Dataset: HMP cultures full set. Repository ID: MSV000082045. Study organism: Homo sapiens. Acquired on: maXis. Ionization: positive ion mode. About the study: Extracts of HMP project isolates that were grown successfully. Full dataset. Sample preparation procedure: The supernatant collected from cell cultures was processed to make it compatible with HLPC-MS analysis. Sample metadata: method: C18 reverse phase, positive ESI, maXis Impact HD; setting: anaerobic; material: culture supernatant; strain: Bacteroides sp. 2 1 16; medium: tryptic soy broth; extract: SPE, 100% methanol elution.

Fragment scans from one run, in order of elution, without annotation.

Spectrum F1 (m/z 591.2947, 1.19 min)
0-10%: 84.0809	129.1039	138.0658	185.0914	235.0910	236.1019	239.1474	240.1360	314.1325	361.1958	424.7215	425.7136	474.7573	517.7717	582.7827
10-100%: 110.0718	178.1353	223.1553	251.1511	332.1480	474.2552	591.2971

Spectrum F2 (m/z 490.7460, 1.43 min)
0-10%: 84.0796	120.0801	156.0764	166.0598	217.1337	226.1181	229.1551	244.1304	245.1316	261.1244	289.1581	341.1817	361.6932	488.2514
10-100%: 110.0706	116.0701	129.1017	360.6875	361.1886

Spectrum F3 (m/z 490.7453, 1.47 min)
0-10%: 84.0447	84.0804	110.0713	120.0799	147.0768	176.1176	217.1320	229.1532	235.1197	244.1283	245.1286	303.1566	341.1895	361.6897	488.2520
10-100%: 116.0711	129.1012	360.6884	361.1902

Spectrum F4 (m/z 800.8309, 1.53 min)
0-10%: 155.0814	175.0060	211.0296	262.1246	281.0987	282.0898	283.1081	300.0728	318.0853	346.0759	364.0928	411.1583	559.1847
10-100%: 261.1219	280.0966	299.0711	317.0810	335.0921	345.0755	363.0880	410.1541	410.6589

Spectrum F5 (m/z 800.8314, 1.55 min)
0-10%: 136.0745	193.0196	261.1232	281.1011	300.0764	318.0855	319.0862	336.0981	364.0867	411.1632	541.2091	559.1907	605.1976
10-100%: 280.0980	283.1058	299.0695	317.0805	335.0909	345.0751	363.0854	410.1560	410.6559

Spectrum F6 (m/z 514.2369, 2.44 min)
0-10%: 120.0735	127.0793	155.0729	217.1213	229.1423	245.1141	399.1794	417.1900
10-100%: 116.0638	173.0821	270.1296	271.1323	514.2368

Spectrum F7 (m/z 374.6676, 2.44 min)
0-10%: 84.0396	102.0490	122.0540	226.1406	234.0880	243.0666	315.1491
10-100%: 84.0765	86.0915	104.0462	116.0641	120.0744	129.0946	130.0790	147.1047	167.0717	185.0814	215.0737	217.1205	233.0821	244.1518	245.1492

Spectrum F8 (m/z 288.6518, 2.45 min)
0-10%: 83.0528	93.0358	95.0504	111.0624	117.0630	138.0524	161.0929	179.1203	183.1310	206.1088	224.1373	252.1304
10-100%: 86.0880	110.0607	116.0593	178.1172	223.1341	251.1266

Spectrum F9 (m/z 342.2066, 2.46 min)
0-10%: 84.0733	110.0611	116.0587	120.0705	132.0895	136.0476	137.0513	142.1089	181.0811	184.1361	185.1437	199.1632	212.1285	227.1530	245.1618	323.1419
10-100%: 86.0883	183.1299	211.1245	229.1333	230.1346	342.2059

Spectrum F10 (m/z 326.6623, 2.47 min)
0-10%: 84.0334	115.0708	170.1140	186.1426	191.1208	198.1021	211.1163	213.0950	217.0912	311.1744
10-100%: 86.0849	128.0891	130.0320	147.0565	169.1112	185.1406	197.1028	213.1320	227.0735	244.0966	245.0973	310.1728

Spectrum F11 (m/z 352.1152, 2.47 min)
0-10%: 86.0841	97.0157	119.0199	135.0120	137.0456	218.0819	352.1156
10-100%: 85.0534	136.0433	152.0365	169.0631	203.0646	217.0780

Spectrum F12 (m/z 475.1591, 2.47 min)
0-10%: 159.0383	247.0414
10-100%: 171.0540	219.0514	229.1245	230.1271
